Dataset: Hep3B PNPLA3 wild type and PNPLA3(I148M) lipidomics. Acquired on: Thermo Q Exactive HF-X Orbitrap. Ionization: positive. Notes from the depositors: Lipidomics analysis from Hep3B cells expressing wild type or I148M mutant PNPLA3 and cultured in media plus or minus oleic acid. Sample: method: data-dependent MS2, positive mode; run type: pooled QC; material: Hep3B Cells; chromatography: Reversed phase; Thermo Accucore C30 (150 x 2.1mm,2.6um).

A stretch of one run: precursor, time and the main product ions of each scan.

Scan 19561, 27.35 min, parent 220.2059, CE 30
88.8627 11
170.8432 8
220.2052 100

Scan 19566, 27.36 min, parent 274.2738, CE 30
50.0538 5
59.9490 5
180.8992 5
274.2733 100

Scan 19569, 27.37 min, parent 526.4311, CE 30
62.0707 22
65.8811 20
79.8935 16
89.0602 33
100.8647 18
136.0822 22
210.7853 20
210.7977 88
210.8148 100
302.7980 34
307.7459 18
311.3250 20
391.3712 18

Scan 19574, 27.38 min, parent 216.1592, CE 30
105.0699 35
112.9398 31
117.9653 40
163.0074 38
181.1219 100
193.0220 86
199.0957 41

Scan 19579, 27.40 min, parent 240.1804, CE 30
61.9760 33
73.0289 71
89.0599 100
106.8442 36
135.9677 40
195.1225 86
214.1229 54
217.0388 45

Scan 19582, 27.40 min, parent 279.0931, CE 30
53.0530 7
103.1089 7
109.1211 7
130.0200 7
149.0233 9
197.8513 8
205.8966 8
214.1224 16
214.1348 29
224.8382 8
229.7666 7
279.0927 100

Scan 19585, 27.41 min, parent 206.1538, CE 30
56.9057 6
188.1060 7
206.1537 100

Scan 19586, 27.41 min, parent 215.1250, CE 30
88.0358 9
119.0828 12
161.0391 12
215.1252 100

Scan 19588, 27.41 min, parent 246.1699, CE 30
99.1111 84
104.1157 100
171.9600 88
181.8298 84
205.0009 87

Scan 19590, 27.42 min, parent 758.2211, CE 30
68.9278 46
70.9833 42
78.0181 43
79.9020 43
84.9046 42
146.8335 45
154.9128 44
162.1543 55
167.0547 52
302.7908 100
467.1667 51
497.3870 53
570.0383 50
641.0746 50

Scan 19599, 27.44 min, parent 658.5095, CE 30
89.0598 83
115.8689 41
200.2561 46
302.7832 100
458.0911 51
496.5349 54

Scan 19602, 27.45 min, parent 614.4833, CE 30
61.9775 80
76.9811 69
89.0601 100
101.9042 73
103.8644 62
193.1813 82
340.4186 87

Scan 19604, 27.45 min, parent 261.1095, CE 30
51.0199 25
58.0100 34
74.0970 35
76.0331 27
96.0904 32
104.1111 28
172.8092 27
200.1835 26
224.0114 25
261.1095 100

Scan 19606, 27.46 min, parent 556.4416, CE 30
55.0289 55
57.9013 55
79.0538 55
89.0599 87
119.9772 55
127.1587 53
144.0782 63
175.2240 71
204.9865 56
223.0337 61
232.0786 56
253.2025 56
256.8177 73
302.7901 100
341.1726 58
389.8989 63
429.2861 58
439.8731 60

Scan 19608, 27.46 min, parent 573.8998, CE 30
62.0837 70
114.0309 53
165.1970 56
176.0571 64
223.7580 60
289.9191 62
302.7969 100
339.6549 58
409.0706 55
509.3441 57
558.1464 62

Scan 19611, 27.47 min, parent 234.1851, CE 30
64.9139 8
144.0809 7
165.8929 8
165.9228 8
188.0910 9
203.8850 10
213.9284 16
213.9393 25
217.1071 11
234.1849 100

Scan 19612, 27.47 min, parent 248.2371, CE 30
52.0476 15
55.0479 12
175.1001 15
248.2366 100

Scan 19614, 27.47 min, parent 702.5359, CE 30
83.1167 55
89.0600 100
133.0857 87
151.8325 68
217.9347 54
302.7924 97
310.3622 63
526.2161 64
606.9336 71

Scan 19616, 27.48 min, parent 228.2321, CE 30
86.9213 14
92.0133 16
94.8792 13
119.9751 19
149.0594 34
160.0656 16
163.9648 41
205.0396 31
228.2317 100

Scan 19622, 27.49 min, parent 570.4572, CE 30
59.0458 39
89.0599 100
108.9005 32
115.0189 36
123.8535 36
133.0857 57
302.7850 91
331.8155 39
434.9073 37
467.7925 41
494.8970 40
526.3282 41

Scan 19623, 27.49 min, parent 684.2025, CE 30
74.0011 63
84.1191 66
143.8586 75
166.9546 62
198.2451 66
236.2178 72
243.0619 64
302.7958 100
349.9839 67
600.0062 83

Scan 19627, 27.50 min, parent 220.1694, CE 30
68.0523 6
147.8246 6
167.0346 6
202.1224 9
220.1691 100

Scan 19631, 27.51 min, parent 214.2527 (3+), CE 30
53.2317 12
54.8204 12
55.8979 11
67.4768 12
77.8762 12
77.9735 15
79.4815 14
88.1191 14
92.4388 12
99.8578 15
146.1216 13
159.9166 13
161.8228 12
189.2254 13
191.0237 80
214.2528 100
232.0437 14
234.3378 12
270.8369 11
299.6741 13
299.9088 13
362.9265 13

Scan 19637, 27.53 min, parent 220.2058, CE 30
65.8958 10
89.1058 11
121.0325 10
131.0417 11
149.1350 11
190.7868 10
220.2055 100

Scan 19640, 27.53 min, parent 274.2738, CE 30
53.0009 4
70.0779 4
233.0773 5
274.2733 100

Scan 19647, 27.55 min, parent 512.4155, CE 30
53.9388 24
78.0017 25
89.0600 27
101.0585 21
146.0857 25
210.8572 25
210.8795 54
210.9417 24
302.7964 100

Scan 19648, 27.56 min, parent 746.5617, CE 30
89.0603 100
124.0955 99
136.9948 96
160.0384 98
240.9319 90
516.9567 100

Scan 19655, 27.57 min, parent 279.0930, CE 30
100.8687 12
115.0926 9
178.0381 13
279.0929 100

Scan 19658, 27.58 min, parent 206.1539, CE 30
85.0884 4
156.0130 4
164.9202 5
206.1536 100

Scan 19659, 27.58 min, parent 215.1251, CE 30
55.9752 13
104.9529 13
105.9947 13
139.8878 12
159.9136 17
215.1251 100

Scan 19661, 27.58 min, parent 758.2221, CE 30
62.0593 17
77.0468 12
184.2382 14
207.7916 13
211.0449 26
211.0555 100
211.0664 30
211.0714 23
299.0615 23
302.7878 35
339.8703 14
399.0311 14
453.8665 18
454.3464 14

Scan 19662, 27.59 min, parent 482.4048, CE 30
58.0638 62
75.9861 58
89.0598 71
100.9369 63
121.9874 60
123.1178 70
281.9441 76
302.7866 100

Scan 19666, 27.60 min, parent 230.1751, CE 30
63.9878 39
73.9419 44
126.1641 45
195.1379 100
230.1760 80

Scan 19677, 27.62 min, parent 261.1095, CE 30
100.8628 24
244.8348 25
261.1090 100

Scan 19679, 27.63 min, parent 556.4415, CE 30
123.0533 45
147.0048 46
168.1067 47
179.9365 44
191.1996 41
214.8007 100
269.1698 48
527.0077 47

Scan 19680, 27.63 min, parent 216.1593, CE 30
168.9008 28
181.1218 68
193.0219 100
199.0963 54

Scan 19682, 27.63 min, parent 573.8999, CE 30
60.9769 66
112.1346 65
302.7919 100
330.3372 82
409.0113 80
415.3300 66
557.8378 70

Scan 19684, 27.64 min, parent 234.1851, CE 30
60.9175 9
115.1066 8
123.0698 9
173.0892 9
188.0914 13
216.0302 9
234.1846 100

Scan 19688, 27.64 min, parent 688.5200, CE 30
68.9855 85
130.0605 77
279.0149 78
308.2379 100
380.4166 81
652.0637 91

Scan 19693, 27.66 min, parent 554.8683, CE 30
130.1449 94
159.9525 85
289.0114 84
360.0550 95
385.6895 100

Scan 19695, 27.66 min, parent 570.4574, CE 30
57.0761 31
57.9657 26
89.0600 100
92.9148 26
94.0987 27
133.0860 79
273.8769 30
302.7880 45
302.8247 32
329.2931 34
330.8936 38
332.1397 31
370.8641 31
380.0191 31
554.8843 31

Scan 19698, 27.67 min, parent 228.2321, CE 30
61.9773 16
149.0393 14
149.0601 39
163.9648 32
205.0401 23
214.9566 39
214.9684 22
215.2548 15
216.7891 14
228.2319 100

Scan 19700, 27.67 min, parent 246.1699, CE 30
70.9916 97
128.9215 100

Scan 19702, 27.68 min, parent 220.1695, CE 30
92.0817 7
160.0101 7
213.9420 30
220.1690 100

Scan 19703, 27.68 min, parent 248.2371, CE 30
59.0433 16
61.9771 15
93.8984 20
96.0066 18
104.1329 19
107.0043 18
134.8202 19
248.2369 100

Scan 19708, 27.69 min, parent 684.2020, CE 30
118.1435 72
124.1340 74
183.0947 84
302.7910 95
330.1018 84
349.6924 100
612.3538 88

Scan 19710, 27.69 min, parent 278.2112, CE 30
61.9791 19
77.9726 18
80.9382 20
83.0394 17
92.9076 18
99.0547 24
214.8469 40
214.8587 45
278.2105 100

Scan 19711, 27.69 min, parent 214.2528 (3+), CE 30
53.4615 12
53.6356 12
62.2744 11
62.6274 10
62.7772 11
70.2787 10
71.0866 11
75.0807 11
84.6374 11
84.8626 11
88.8314 11
89.9424 11
115.4939 11
179.1062 13
191.0239 48
214.2528 100
302.7946 16
322.8922 12
323.0535 10
349.7062 11
461.1748 14
516.4441 13

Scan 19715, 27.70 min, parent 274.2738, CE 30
55.0317 4
94.8749 4
102.8638 5
134.1446 4
219.8826 4
233.0779 10
274.2736 100

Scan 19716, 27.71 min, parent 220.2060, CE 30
58.9177 10
220.2056 100

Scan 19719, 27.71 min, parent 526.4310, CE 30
51.9022 29
66.0194 28
89.0601 40
133.0857 59
146.9777 36
177.1117 39
198.2501 30
210.8132 100
210.8343 46
217.0870 33
241.1683 30
242.1461 30
269.9961 37
284.0771 31
302.7943 40
322.9797 35
332.9602 36

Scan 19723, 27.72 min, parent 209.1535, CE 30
59.0002 31
69.0557 34
84.9601 68
101.9598 41
120.1183 31
123.8495 33
143.9966 43
209.1533 100

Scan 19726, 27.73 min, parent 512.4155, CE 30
65.9111 38
133.0860 55
210.8758 100
210.8949 87
224.8450 40
302.7846 96
335.9200 44
345.4246 40
432.1403 39

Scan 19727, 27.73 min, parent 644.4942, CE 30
50.0319 59
67.9779 63
89.0600 100
102.0480 60
112.9586 59
133.0859 64
144.1337 59
146.8729 58
302.7939 75
413.8749 64
452.0048 69
529.1249 66

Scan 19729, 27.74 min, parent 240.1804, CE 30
55.9965 38
73.0289 64
89.0600 100
133.0859 80
195.1226 98
214.1211 55

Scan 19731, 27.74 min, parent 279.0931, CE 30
74.0195 8
131.9470 12
135.1629 9
170.9151 9
258.1093 11
279.0927 100

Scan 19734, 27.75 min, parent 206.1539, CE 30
82.0439 6
95.8751 6
99.0993 6
198.0477 6
206.1537 100

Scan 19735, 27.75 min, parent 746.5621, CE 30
89.0601 100
156.0212 61
188.1661 56
194.1218 64
269.9826 57
307.2436 62
370.2060 54
454.9396 64
475.9543 66
583.1926 56
614.1742 59
637.8032 59
650.9771 68
654.9999 63
715.9655 79

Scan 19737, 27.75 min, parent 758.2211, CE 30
61.9781 78
146.8136 83
270.7013 72
302.7829 98
302.7982 91
336.6984 82
724.7656 100

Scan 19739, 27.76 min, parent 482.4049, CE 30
72.0867 69
103.9302 68
133.0860 98
142.0206 54
154.1322 60
302.7932 100
309.0718 60
444.2803 62
